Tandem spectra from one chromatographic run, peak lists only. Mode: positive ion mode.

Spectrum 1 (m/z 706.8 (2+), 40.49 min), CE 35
221.1 15.7, 248.7 4.7, 249.3 9.6, 350.2 6.5, 390.3 19.8, 412.2 14.8, 465.3 5.2, 553.3 34.7, 570.2 10.4, 582.8 37.2, 598.4 10.0, 675.9 9.7, 683.4 4.7, 684.4 5.3, 688.3 14.2, 689.3 26.1, 697.6 8.1, 700.5 5.9, 797.5 4.6, 815.6 57.9, 842.5 10.7, 860.4 13.2, 1001.7 79.0, 1005.3 5.5, 1023.4 9.0, 1124.7 4.6, 1164.6 100.0, 1238.5 5.7

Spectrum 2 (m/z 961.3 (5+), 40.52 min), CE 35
539.0 4.6, 653.5 4.0, 746.4 4.4, 903.4 43.9, 911.3 7.1, 938.3 4.7, 939.7 5.0, 943.2 10.0, 944.2 4.7, 1041.8 4.4, 1074.8 4.4, 1076.7 7.4, 1079.4 4.7, 1140.4 4.3, 1144.3 21.6, 1148.6 40.8, 1151.5 5.0, 1168.8 6.0, 1172.2 6.6, 1176.7 4.6, 1199.2 7.5, 1203.9 100.0, 1204.5 93.1, 1237.0 6.4, 1237.7 5.4, 1266.3 9.4, 1304.0 9.8, 1304.8 4.2

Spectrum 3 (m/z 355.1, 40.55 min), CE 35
267.0 100.0, 269.1 2.9, 285.0 19.3, 327.2 1.3, 336.5 2.2, 337.1 4.4, 338.2 1.2, 339.1 4.4

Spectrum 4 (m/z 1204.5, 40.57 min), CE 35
471.3 1.0, 618.1 2.1, 847.4 4.2, 911.5 5.9, 914.8 1.2, 1111.5 1.0, 1140.6 100.0, 1171.4 1.3, 1185.9 1.0, 1186.7 2.0

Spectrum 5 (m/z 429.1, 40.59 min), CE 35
208.9 1.6, 315.1 1.1, 319.0 5.4, 335.1 1.4, 341.0 100.0, 357.0 1.6, 357.7 1.2, 358.7 12.5, 385.2 1.1, 393.2 1.1, 409.2 1.1, 410.2 3.3, 411.1 8.8, 412.2 1.1, 429.0 1.4

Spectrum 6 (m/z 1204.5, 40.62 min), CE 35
471.1 1.1, 474.4 1.3, 618.3 3.1, 847.5 4.8, 911.5 4.9, 914.6 1.8, 1106.1 1.8, 1111.5 1.3, 1112.4 1.5, 1113.4 1.3, 1122.9 1.6, 1140.7 100.0, 1146.8 1.2, 1168.9 1.0, 1171.8 3.3, 1174.7 1.1, 1186.4 3.3, 1187.7 1.1

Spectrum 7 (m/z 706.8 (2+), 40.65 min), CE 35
221.2 13.6, 249.1 12.5, 350.4 4.1, 367.3 4.2, 390.3 17.3, 412.0 12.8, 553.4 24.2, 570.1 7.1, 574.1 5.1, 582.9 35.4, 598.3 10.0, 647.0 4.3, 669.9 3.9, 682.3 4.8, 683.5 6.4, 684.7 6.5, 685.9 4.7, 688.3 13.5, 689.2 17.8, 697.1 3.8, 698.2 3.9, 815.5 56.3, 842.4 6.3, 860.4 9.3, 1001.5 77.3, 1005.6 3.9, 1023.6 9.2, 1164.7 100.0

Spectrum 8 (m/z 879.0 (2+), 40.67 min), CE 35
460.5 15.6, 648.4 7.5, 702.5 11.0, 708.4 7.0, 747.3 10.1, 765.7 6.6, 793.7 16.8, 816.5 20.9, 820.4 6.5, 825.5 100.0, 826.3 9.0, 831.7 16.8, 833.5 7.9, 838.4 19.2, 846.9 16.9, 850.6 9.3, 855.6 7.0, 859.8 18.5, 860.7 20.8, 861.5 41.5, 902.7 42.9, 909.5 7.3, 1015.6 9.7, 1129.7 8.2, 1186.7 16.2, 1300.7 12.0, 1405.8 12.6, 1531.0 14.7

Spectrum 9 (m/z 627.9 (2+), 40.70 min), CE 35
247.2 21.8, 375.3 45.7, 463.9 16.9, 488.2 33.0, 513.0 27.8, 545.4 31.8, 568.1 16.2, 583.3 14.5, 595.0 18.8, 596.0 14.0, 599.4 16.3, 601.5 21.1, 604.7 14.3, 606.8 13.0, 608.6 16.2, 609.3 64.0, 610.2 54.9, 611.4 27.0, 612.3 15.2, 617.8 16.9, 618.9 64.8, 730.6 40.9, 843.5 16.0, 862.6 33.0, 880.5 73.9, 944.6 47.9, 1008.5 100.0, 1107.8 86.9

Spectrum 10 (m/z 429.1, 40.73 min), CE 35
209.0 1.4, 318.9 5.7, 335.1 1.7, 341.1 100.0, 357.3 2.2, 358.6 12.1, 369.2 1.0, 401.2 1.5, 410.5 6.4, 411.2 5.4, 412.2 1.2

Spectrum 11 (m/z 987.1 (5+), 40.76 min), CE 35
848.0 5.1, 911.2 11.2, 927.9 12.1, 931.7 4.2, 932.3 59.7, 933.4 3.4, 938.5 3.7, 946.6 5.9, 956.5 4.5, 959.5 3.6, 967.7 15.3, 968.5 9.1, 969.7 5.6, 1013.4 12.0, 1038.2 3.6, 1051.2 8.9, 1074.3 3.4, 1076.5 6.8, 1080.3 28.0, 1113.1 9.7, 1125.1 6.0, 1189.6 8.4, 1190.5 5.0, 1201.1 4.5, 1207.6 15.1, 1208.7 3.7, 1236.8 17.2, 1242.7 100.0

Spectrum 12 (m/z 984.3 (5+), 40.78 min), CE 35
841.2 6.9, 911.3 11.7, 928.1 15.3, 932.5 77.1, 946.5 3.7, 967.9 19.2, 1007.8 4.1, 1013.4 10.1, 1014.1 8.4, 1051.3 10.7, 1074.5 7.4, 1076.6 4.7, 1080.4 34.5, 1113.2 8.9, 1113.9 6.4, 1124.7 3.7, 1156.1 5.9, 1158.2 3.8, 1158.9 4.9, 1175.7 5.9, 1176.7 4.9, 1177.7 7.8, 1193.7 15.8, 1194.7 5.5, 1197.6 6.0, 1237.0 12.8, 1237.9 4.6, 1242.9 100.0

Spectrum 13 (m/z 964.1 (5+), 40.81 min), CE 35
746.7 4.7, 903.5 27.7, 911.1 2.9, 922.1 2.1, 931.7 2.9, 934.5 2.1, 941.4 2.4, 942.3 1.9, 945.8 3.8, 1041.8 2.4, 1076.5 3.3, 1078.5 2.3, 1094.6 2.2, 1135.6 2.0, 1147.8 8.5, 1152.1 20.4, 1155.1 2.1, 1171.9 4.3, 1172.6 2.3, 1176.8 2.9, 1203.6 18.3, 1204.3 100.0, 1206.0 1.8, 1207.7 1.9, 1241.8 3.6, 1270.9 5.0, 1308.6 3.7, 1309.3 2.6

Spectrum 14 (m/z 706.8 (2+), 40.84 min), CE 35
221.1 12.7, 249.1 14.8, 289.3 5.1, 350.3 5.0, 367.2 7.9, 390.4 21.9, 412.1 9.4, 553.4 32.8, 582.9 39.1, 591.8 4.8, 598.3 10.0, 647.2 5.3, 676.1 5.8, 677.6 5.5, 683.8 7.9, 688.0 20.1, 688.7 7.0, 689.3 21.4, 696.8 7.8, 698.2 8.5, 700.5 6.5, 815.0 8.0, 815.7 49.4, 842.3 9.6, 1001.6 72.2, 1005.4 5.5, 1023.4 7.1, 1164.6 100.0

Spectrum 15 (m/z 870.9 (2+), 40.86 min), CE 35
402.4 24.6, 515.6 41.4, 700.7 16.4, 715.7 54.7, 756.1 26.8, 804.3 20.6, 806.8 26.2, 807.9 24.0, 816.8 94.4, 817.7 34.3, 828.8 28.6, 830.1 28.2, 833.9 18.4, 839.1 100.0, 848.7 14.6, 849.5 19.7, 852.4 29.3, 853.0 38.1, 853.6 43.3, 856.1 15.4, 857.4 19.7, 859.0 15.4, 861.6 27.0, 991.7 36.7, 1236.0 13.8, 1321.6 16.7, 1336.9 78.1, 1339.8 20.0

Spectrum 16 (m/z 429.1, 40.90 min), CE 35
209.0 1.2, 319.0 5.5, 334.9 1.0, 341.0 100.0, 358.0 2.1, 358.7 10.7, 370.3 1.2, 383.1 1.1, 409.2 1.4, 410.2 2.8, 411.1 8.2, 412.3 1.4, 429.0 1.2

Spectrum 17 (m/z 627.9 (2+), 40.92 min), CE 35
247.1 20.9, 375.3 58.2, 463.8 36.5, 488.4 30.2, 513.0 27.4, 514.2 14.4, 525.1 20.8, 545.7 21.9, 567.6 22.1, 582.5 18.2, 591.0 15.8, 591.7 18.2, 594.7 15.8, 601.3 24.2, 605.6 16.7, 607.4 18.7, 609.0 74.0, 610.0 96.1, 611.0 21.2, 619.0 75.4, 730.5 50.0, 735.1 14.4, 767.5 25.0, 862.4 50.3, 880.4 100.0, 944.8 42.2, 1008.6 79.4, 1107.9 59.6

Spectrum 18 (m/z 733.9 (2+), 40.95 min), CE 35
575.6 12.7, 579.3 18.1, 610.0 11.9, 612.0 8.0, 618.9 29.0, 620.4 26.0, 645.5 12.3, 650.7 12.5, 654.5 19.7, 659.5 41.7, 668.5 100.0, 674.2 9.3, 687.2 10.3, 689.3 15.2, 690.0 16.9, 698.3 8.6, 702.8 12.9, 711.0 19.4, 711.8 30.2, 714.3 8.5, 715.4 44.8, 716.3 24.3, 717.9 13.5, 723.9 8.4, 724.9 10.5, 921.6 14.1, 1034.7 13.5, 1149.7 8.6

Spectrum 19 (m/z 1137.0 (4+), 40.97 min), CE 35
1008.1 8.8, 1079.8 12.6, 1080.8 10.2, 1084.2 13.9, 1085.3 7.9, 1096.8 10.6, 1105.2 9.2, 1108.2 14.5, 1113.6 32.8, 1118.5 33.4, 1119.5 14.7, 1180.7 13.9, 1218.5 13.8, 1241.8 13.7, 1242.6 13.1, 1318.8 14.8, 1319.4 15.2, 1347.1 8.7, 1352.7 30.3, 1353.3 15.0, 1407.2 15.6, 1426.2 16.6, 1439.1 11.8, 1445.2 100.0, 1475.4 10.4, 1669.2 23.7, 1670.1 51.8, 1726.6 8.4

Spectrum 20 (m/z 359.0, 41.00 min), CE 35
184.1 2.4, 201.2 2.0, 212.1 2.2, 245.0 2.3, 246.1 3.7, 265.0 4.6, 268.1 5.7, 269.2 8.9, 270.1 16.7, 271.0 4.5, 283.2 3.0, 287.0 4.9, 287.9 3.3, 298.7 2.7, 313.2 2.7, 314.2 2.2, 315.0 5.6, 318.0 4.0, 327.0 7.6, 331.3 6.1, 335.5 2.0, 339.0 3.0, 340.4 16.5, 341.1 100.0, 342.1 6.8, 343.0 2.5, 350.3 2.4, 358.9 4.6

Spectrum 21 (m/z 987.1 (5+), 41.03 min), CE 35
848.1 5.4, 911.4 12.3, 928.0 11.0, 932.4 58.3, 933.4 6.3, 946.5 4.6, 967.9 19.8, 968.9 4.4, 969.6 4.2, 1013.7 12.1, 1038.4 3.8, 1051.3 12.5, 1076.4 5.1, 1080.4 34.5, 1094.8 3.9, 1107.5 3.8, 1113.4 17.5, 1124.9 4.8, 1156.1 6.7, 1189.9 6.3, 1190.7 4.9, 1201.1 5.0, 1207.6 11.9, 1208.6 5.1, 1236.8 8.1, 1242.9 100.0, 1383.6 3.3, 1384.7 3.9

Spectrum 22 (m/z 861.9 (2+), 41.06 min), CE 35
396.3 21.2, 514.3 51.4, 543.3 20.4, 715.6 34.2, 732.4 70.0, 739.0 31.9, 747.9 67.6, 774.7 24.0, 791.8 28.6, 828.7 23.4, 839.9 23.2, 843.4 26.0, 844.1 79.1, 931.5 22.8, 946.7 25.5, 991.8 81.0, 992.8 28.1, 1033.5 65.2, 1060.5 32.6, 1078.1 25.1, 1106.8 20.1, 1162.8 100.0, 1191.5 21.5, 1209.7 30.4, 1266.7 23.0, 1367.1 24.9, 1496.7 27.9, 1497.8 20.3

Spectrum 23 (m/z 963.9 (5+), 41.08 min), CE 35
902.6 3.8, 903.4 37.1, 911.3 4.0, 923.9 3.1, 941.8 3.4, 945.8 5.0, 1033.7 3.1, 1041.7 5.9, 1074.9 3.1, 1076.4 6.8, 1078.1 3.1, 1094.5 3.5, 1143.5 4.1, 1147.6 20.8, 1148.6 4.1, 1151.6 5.4, 1152.3 25.1, 1172.2 3.4, 1176.5 3.8, 1189.7 3.5, 1204.0 100.0, 1204.6 75.1, 1207.5 3.3, 1241.5 5.2, 1242.2 3.5, 1270.8 6.5, 1308.5 4.0, 1309.2 8.2

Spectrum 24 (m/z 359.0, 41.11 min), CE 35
147.2 2.5, 175.2 2.2, 183.2 2.6, 184.4 2.2, 211.0 2.7, 212.2 4.9, 245.3 2.5, 259.1 2.3, 268.1 6.6, 269.1 18.4, 270.0 18.7, 271.0 6.8, 287.1 4.0, 288.1 4.4, 299.1 2.5, 314.5 4.1, 315.3 4.1, 317.0 2.6, 317.9 2.7, 323.0 3.5, 324.0 2.2, 327.0 9.4, 331.2 2.8, 340.4 27.4, 341.1 100.0, 342.2 6.0, 343.1 3.2, 359.0 6.1

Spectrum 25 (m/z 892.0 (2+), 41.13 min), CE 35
355.2 4.2, 454.2 3.5, 579.3 5.4, 583.4 4.3, 597.4 6.0, 678.5 8.9, 696.4 32.5, 728.1 3.1, 728.7 6.1, 771.1 51.2, 779.6 3.4, 828.7 4.7, 837.6 4.0, 841.5 3.4, 842.6 3.7, 856.6 5.9, 859.4 3.4, 860.6 6.6, 869.4 4.0, 871.9 6.5, 873.0 7.2, 873.8 29.4, 874.6 17.2, 981.9 3.3, 1087.6 100.0, 1186.9 14.2, 1210.7 3.2, 1373.1 4.4

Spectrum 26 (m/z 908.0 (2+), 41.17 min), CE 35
378.1 2.0, 491.2 2.9, 560.2 6.1, 571.4 3.9, 629.3 4.4, 647.3 6.0, 665.4 3.9, 673.2 6.5, 699.4 7.3, 742.3 13.4, 743.3 2.4, 750.4 2.0, 760.4 28.8, 761.4 4.1, 778.4 12.8, 779.4 2.0, 827.6 2.8, 890.5 3.3, 1020.7 2.4, 1037.7 100.0, 1038.6 33.9, 1098.7 2.8, 1150.8 7.2, 1151.9 2.2, 1226.6 2.9, 1237.7 6.3, 1324.8 12.4, 1325.8 5.1

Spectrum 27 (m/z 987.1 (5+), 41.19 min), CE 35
848.0 7.0, 911.4 10.6, 928.0 11.4, 932.4 68.4, 945.1 3.9, 946.5 5.4, 960.7 5.0, 967.6 8.3, 968.3 17.2, 969.5 4.8, 1013.6 15.5, 1051.4 12.7, 1074.8 4.9, 1076.7 6.1, 1080.4 39.5, 1113.3 12.3, 1125.1 7.5, 1155.9 4.2, 1181.0 8.3, 1189.8 5.6, 1190.7 5.1, 1201.4 4.4, 1207.7 15.2, 1208.7 5.0, 1236.9 13.6, 1242.9 100.0, 1383.7 5.5, 1434.5 4.2

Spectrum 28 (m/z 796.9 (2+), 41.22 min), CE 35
357.3 32.6, 681.8 29.5, 683.5 17.7, 701.7 23.7, 718.5 17.8, 732.7 22.6, 737.1 20.9, 759.4 18.2, 761.4 23.7, 764.8 28.0, 765.7 23.5, 773.9 22.8, 774.8 25.1, 776.7 34.4, 777.5 100.0, 778.5 50.6, 779.3 84.4, 781.2 27.7, 782.8 17.3, 784.7 26.5, 913.0 49.2, 913.8 18.3, 932.8 19.2, 937.2 18.4, 1123.6 48.8, 1198.9 21.0, 1236.0 16.8, 1236.6 94.7

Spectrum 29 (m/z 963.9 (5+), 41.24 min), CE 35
538.8 2.2, 595.4 2.1, 653.8 3.5, 746.8 2.6, 903.5 22.8, 911.3 2.5, 931.5 3.7, 938.1 2.5, 941.6 3.2, 945.5 2.7, 946.3 4.0, 946.9 2.9, 1076.4 4.7, 1077.7 2.2, 1083.2 2.8, 1133.0 2.2, 1143.4 2.6, 1147.6 10.6, 1152.1 29.1, 1172.3 5.4, 1198.3 3.0, 1203.7 20.4, 1204.3 100.0, 1241.7 4.0, 1270.6 3.3, 1309.2 6.6, 1332.5 4.1, 1433.3 2.1

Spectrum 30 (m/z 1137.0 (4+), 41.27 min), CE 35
1080.0 34.4, 1084.3 27.9, 1109.3 30.7, 1113.1 18.2, 1113.9 80.9, 1118.1 11.5, 1118.9 14.1, 1119.9 12.6, 1122.1 12.3, 1207.4 13.0, 1218.7 34.8, 1242.3 17.4, 1318.5 13.7, 1319.3 32.6, 1327.1 11.5, 1352.6 21.7, 1353.2 57.8, 1401.6 12.4, 1407.4 14.8, 1412.4 30.1, 1426.3 15.4, 1427.0 31.4, 1439.5 18.9, 1445.0 50.3, 1445.7 82.1, 1476.1 12.6, 1669.3 28.8, 1670.3 100.0

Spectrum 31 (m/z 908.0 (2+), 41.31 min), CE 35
378.1 1.9, 491.3 2.4, 560.2 5.1, 571.4 3.3, 629.3 4.8, 647.3 6.1, 665.3 3.6, 673.4 4.2, 699.4 8.0, 742.4 10.7, 743.4 3.0, 760.4 26.2, 761.5 5.1, 776.2 2.1, 778.5 11.9, 779.5 1.8, 827.5 3.1, 890.4 4.1, 1020.7 2.4, 1037.7 100.0, 1038.7 28.9, 1098.7 2.3, 1150.8 6.3, 1151.8 2.7, 1237.7 6.0, 1238.8 2.1, 1324.8 12.9, 1325.8 4.4

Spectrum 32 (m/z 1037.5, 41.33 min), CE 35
339.3 7.8, 536.2 8.0, 553.3 12.0, 571.4 15.3, 614.6 17.5, 642.5 8.5, 664.4 17.8, 682.5 7.7, 699.4 41.7, 710.3 8.0, 711.5 25.2, 728.5 18.6, 809.5 9.0, 810.6 33.9, 827.5 10.2, 856.5 12.4, 857.6 7.4, 873.7 12.5, 874.7 18.4, 891.7 42.2, 909.7 18.1, 940.6 8.8, 971.0 12.0, 1001.5 8.0, 1002.7 8.0, 1005.1 10.0, 1019.6 72.3, 1020.5 100.0

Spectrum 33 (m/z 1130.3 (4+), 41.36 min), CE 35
479.3 17.2, 708.4 24.0, 709.6 9.4, 1044.6 12.5, 1067.4 19.3, 1077.5 9.3, 1098.4 12.5, 1100.0 23.4, 1100.8 27.6, 1108.9 24.8, 1111.8 18.2, 1112.6 22.0, 1113.2 28.5, 1205.1 23.9, 1255.6 10.6, 1259.6 10.9, 1265.0 32.1, 1271.2 55.4, 1310.1 17.9, 1318.1 19.5, 1320.5 14.1, 1341.4 10.2, 1347.6 100.0, 1393.5 13.5, 1424.7 13.4, 1446.7 10.2, 1538.8 10.1, 1549.7 22.3

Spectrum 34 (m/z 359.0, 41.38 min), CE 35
212.1 2.7, 245.1 3.5, 267.0 4.5, 268.2 9.0, 269.1 16.2, 270.1 28.5, 271.0 13.9, 278.9 3.4, 285.3 2.8, 287.2 3.8, 288.2 3.9, 289.2 4.6, 295.0 3.2, 299.3 3.7, 300.1 3.2, 301.1 2.9, 315.2 4.6, 318.0 7.0, 323.1 4.5, 327.0 12.0, 331.1 4.9, 337.2 2.8, 339.0 6.4, 340.6 48.5, 341.2 100.0, 342.1 9.7, 343.1 5.1, 359.1 5.0

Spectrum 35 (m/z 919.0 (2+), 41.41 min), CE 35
674.6 9.4, 721.5 9.9, 730.7 21.8, 772.6 12.3, 787.4 22.4, 800.6 12.8, 868.7 8.1, 875.7 9.2, 888.9 13.6, 896.9 13.8, 897.7 21.1, 901.0 34.3, 902.0 22.9, 903.1 9.4, 904.7 8.1, 931.6 10.0, 1037.5 19.1, 1042.8 9.2, 1059.7 100.0, 1060.7 39.6, 1061.7 9.6, 1172.9 10.6, 1173.8 18.2, 1260.0 14.5, 1346.9 38.4, 1347.8 26.6, 1460.8 13.6, 1690.9 8.7

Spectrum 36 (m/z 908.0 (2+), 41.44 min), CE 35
378.2 2.1, 560.3 4.7, 571.4 3.7, 629.4 4.3, 647.4 6.3, 665.4 3.9, 673.3 5.4, 699.4 8.0, 742.4 12.6, 743.4 2.6, 760.4 27.8, 761.5 3.8, 776.2 2.1, 778.4 11.2, 827.5 3.3, 890.0 2.8, 890.8 2.3, 1020.6 2.2, 1037.6 100.0, 1038.7 28.5, 1098.6 3.0, 1150.8 7.1, 1151.7 2.1, 1237.8 6.0, 1238.8 2.2, 1324.7 11.4, 1325.8 4.7, 1437.9 2.2

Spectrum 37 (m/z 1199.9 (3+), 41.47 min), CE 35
491.5 17.9, 898.6 19.2, 1054.7 14.6, 1084.9 14.8, 1091.6 100.0, 1092.7 18.3, 1093.8 22.9, 1114.7 13.8, 1126.2 28.8, 1132.1 33.0, 1169.5 21.7, 1175.3 13.6, 1178.7 29.5, 1179.5 19.8, 1182.0 41.3, 1182.8 18.2, 1184.0 14.4, 1245.3 47.2, 1254.2 85.0, 1254.9 24.9, 1412.7 40.2, 1424.4 25.6, 1435.5 26.9, 1444.5 14.2, 1545.6 25.0, 1554.5 64.6, 1556.4 19.0, 1869.9 13.8

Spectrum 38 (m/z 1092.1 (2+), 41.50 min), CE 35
423.3 15.3, 666.4 85.0, 765.6 21.3, 809.3 21.1, 827.6 32.2, 866.6 38.3, 941.6 14.2, 980.6 45.3, 1056.7 19.4, 1073.7 25.7, 1074.8 67.9, 1127.7 37.5, 1203.6 31.4, 1242.7 36.8, 1317.7 25.4, 1339.8 15.2, 1356.8 100.0, 1418.8 19.9, 1481.7 14.2, 1499.7 30.4, 1500.6 27.0, 1517.8 74.8, 1584.9 55.6, 1655.8 23.8, 1761.0 16.2, 1856.0 14.9, 1857.0 17.7, 1873.9 40.0

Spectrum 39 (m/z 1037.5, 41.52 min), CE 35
424.4 13.1, 467.3 10.6, 536.0 15.8, 554.4 11.2, 571.3 23.0, 614.5 15.6, 642.5 12.7, 664.5 20.2, 682.5 11.2, 683.3 14.2, 699.5 37.3, 711.5 38.0, 716.4 23.0, 728.4 19.5, 809.7 15.6, 810.6 42.5, 827.7 25.8, 873.5 23.9, 874.7 30.8, 891.6 52.0, 909.3 23.7, 924.4 13.6, 1002.5 21.0, 1005.3 15.3, 1015.6 13.0, 1018.9 37.1, 1019.8 100.0, 1020.7 97.0

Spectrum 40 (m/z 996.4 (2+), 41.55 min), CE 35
458.1 10.3, 498.4 12.4, 611.3 19.7, 661.5 14.3, 825.2 9.2, 837.2 11.0, 885.7 11.0, 894.8 37.3, 919.2 9.6, 932.8 9.1, 934.4 12.6, 935.9 11.7, 947.9 11.3, 952.4 14.8, 955.4 15.8, 964.2 16.1, 966.4 13.1, 978.1 25.6, 978.8 34.4, 979.8 23.2, 982.4 11.2, 1250.0 11.8, 1293.0 12.0, 1293.6 40.0, 1381.7 20.5, 1385.9 13.2, 1403.6 100.0, 1404.8 32.2

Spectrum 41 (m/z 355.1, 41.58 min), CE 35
267.0 100.0, 269.0 1.7, 284.9 17.0, 336.4 2.2, 337.1 4.3, 339.1 4.3

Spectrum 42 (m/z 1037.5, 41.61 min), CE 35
339.2 14.2, 424.3 11.2, 553.2 11.9, 571.5 36.1, 597.4 11.0, 614.4 23.1, 642.5 14.6, 664.3 31.4, 681.5 11.4, 682.5 17.1, 699.4 49.2, 711.6 30.3, 716.1 12.0, 728.5 37.5, 809.7 24.6, 810.6 37.8, 853.5 11.6, 863.5 14.1, 873.6 16.7, 874.5 35.3, 891.6 42.2, 909.8 32.6, 940.3 11.8, 970.7 18.2, 1001.9 11.3, 1018.8 28.0, 1019.8 100.0, 1020.7 92.0

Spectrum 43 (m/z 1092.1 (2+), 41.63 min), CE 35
666.5 83.7, 714.4 20.4, 809.6 40.6, 827.6 25.0, 866.6 46.3, 941.6 31.5, 980.5 42.1, 1028.9 21.8, 1046.0 24.8, 1065.2 20.1, 1073.8 47.6, 1074.6 100.0, 1127.7 41.8, 1203.7 23.1, 1242.8 37.5, 1339.5 25.5, 1356.7 66.4, 1357.7 39.5, 1469.4 30.1, 1470.2 21.5, 1500.0 30.0, 1517.8 64.9, 1518.9 31.5, 1585.1 32.4, 1631.8 21.0, 1656.2 27.4, 1761.0 27.7, 1874.1 37.4

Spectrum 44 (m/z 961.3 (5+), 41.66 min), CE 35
653.4 4.1, 903.2 24.4, 903.9 11.8, 911.9 6.5, 920.8 5.4, 924.5 4.1, 928.3 11.9, 931.8 4.7, 934.8 4.9, 939.2 5.0, 942.8 7.5, 943.6 6.6, 944.4 5.2, 1041.6 5.8, 1095.6 4.5, 1123.4 4.9, 1143.3 4.0, 1144.4 16.1, 1148.6 29.5, 1155.0 5.0, 1169.2 6.6, 1176.8 4.5, 1199.3 8.2, 1203.7 18.0, 1204.4 100.0, 1237.2 7.2, 1266.1 4.8, 1304.1 9.4

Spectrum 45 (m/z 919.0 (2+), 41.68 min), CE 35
730.5 13.6, 764.7 13.7, 787.2 20.6, 800.3 9.4, 855.3 12.1, 857.9 14.3, 866.8 9.8, 873.7 14.2, 887.5 14.3, 888.5 19.6, 889.3 18.1, 896.6 39.0, 897.7 29.1, 900.2 18.6, 901.3 41.0, 902.3 11.6, 903.4 14.4, 909.3 10.8, 1037.7 13.4, 1042.7 9.5, 1059.7 100.0, 1060.7 28.1, 1172.7 16.9, 1259.8 17.6, 1261.0 12.3, 1347.0 38.8, 1348.0 19.3, 1528.0 13.9

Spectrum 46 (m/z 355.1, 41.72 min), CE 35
267.0 100.0, 269.1 2.6, 284.9 18.3, 336.4 1.8, 337.1 5.3, 339.2 4.7

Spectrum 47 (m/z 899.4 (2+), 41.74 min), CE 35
272.2 29.2, 435.5 30.6, 447.3 19.2, 582.6 21.6, 696.5 27.0, 777.5 26.4, 778.6 21.7, 799.5 58.5, 810.6 65.5, 832.0 17.0, 857.5 18.0, 870.5 22.7, 872.4 19.2, 875.5 22.4, 880.6 52.8, 881.6 86.6, 882.4 21.2, 884.8 22.1, 952.4 21.4, 970.9 17.0, 1036.8 24.8, 1102.8 19.5, 1196.9 19.9, 1295.8 17.7, 1363.7 54.2, 1508.8 19.0, 1509.8 31.8, 1526.9 100.0

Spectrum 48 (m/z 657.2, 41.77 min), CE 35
204.1 37.5, 274.2 10.1, 292.1 15.2, 366.2 100.0, 465.2 3.4, 542.2 2.4, 543.0 7.7, 563.1 2.6, 583.6 2.5, 588.7 2.3, 593.5 4.2, 597.0 2.7, 598.1 6.1, 611.1 5.0, 613.4 4.3, 617.0 3.9, 621.3 7.1, 622.5 7.2, 625.5 5.5, 627.5 2.6, 629.4 3.0, 636.6 2.6, 637.5 6.7, 638.4 15.2, 639.4 33.9, 640.4 9.2, 647.6 10.3, 657.0 3.5

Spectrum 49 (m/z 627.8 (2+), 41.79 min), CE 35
247.2 22.8, 375.4 35.2, 507.1 24.5, 513.2 22.0, 514.3 12.5, 538.7 13.0, 567.1 14.9, 568.0 18.3, 581.2 20.9, 589.4 14.3, 591.0 19.2, 592.0 21.1, 597.1 14.0, 605.4 17.1, 606.1 13.0, 607.1 38.2, 608.2 17.9, 609.1 100.0, 610.1 66.2, 618.9 42.2, 730.5 21.5, 862.7 39.5, 880.5 60.4, 944.6 33.3, 1008.5 56.2, 1089.9 14.9, 1107.5 41.1, 1108.1 12.4

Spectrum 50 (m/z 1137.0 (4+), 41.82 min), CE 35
1080.3 16.0, 1084.1 27.2, 1097.1 14.8, 1101.2 16.7, 1107.0 14.5, 1108.5 29.3, 1109.4 21.6, 1113.6 46.7, 1114.3 41.1, 1118.7 21.1, 1180.4 14.1, 1241.8 20.2, 1242.6 15.0, 1265.8 34.6, 1319.0 20.0, 1319.8 16.9, 1326.4 16.6, 1353.0 85.4, 1407.5 20.5, 1412.4 20.8, 1426.0 36.0, 1426.8 24.7, 1438.9 17.3, 1444.9 82.9, 1445.7 77.6, 1476.7 17.2, 1669.7 84.1, 1670.5 100.0

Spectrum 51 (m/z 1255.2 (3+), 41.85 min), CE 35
657.2 23.7, 767.7 8.7, 862.6 9.5, 1089.9 12.5, 1107.6 20.6, 1108.8 13.2, 1115.6 9.0, 1158.4 13.8, 1200.1 8.6, 1214.2 9.2, 1220.4 8.7, 1222.6 11.1, 1226.0 8.9, 1229.8 10.3, 1231.5 10.2, 1233.1 13.8, 1234.4 21.5, 1237.0 9.8, 1237.9 28.2, 1240.8 10.3, 1400.0 14.2, 1408.7 27.8, 1473.1 33.4, 1481.1 25.2, 1554.2 100.0, 1555.5 11.2, 1655.5 9.7, 1736.7 34.1

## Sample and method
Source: Homo sapiens
Instrument: Thermo LTQ XL
Study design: In-gel proteomic characterization of pooled exercise-induced sweat to deepen coverage of the sweat protein content. Pooled sweat was separated on two SDS-PAGE gels with different loading (peptide-based vs protein-based), and gel slices were analysed.
Treatment: exercise on treadmill
Method: gel loaded with 2ug_Protein
Fraction: gel slice L
Material: sweat
Sample: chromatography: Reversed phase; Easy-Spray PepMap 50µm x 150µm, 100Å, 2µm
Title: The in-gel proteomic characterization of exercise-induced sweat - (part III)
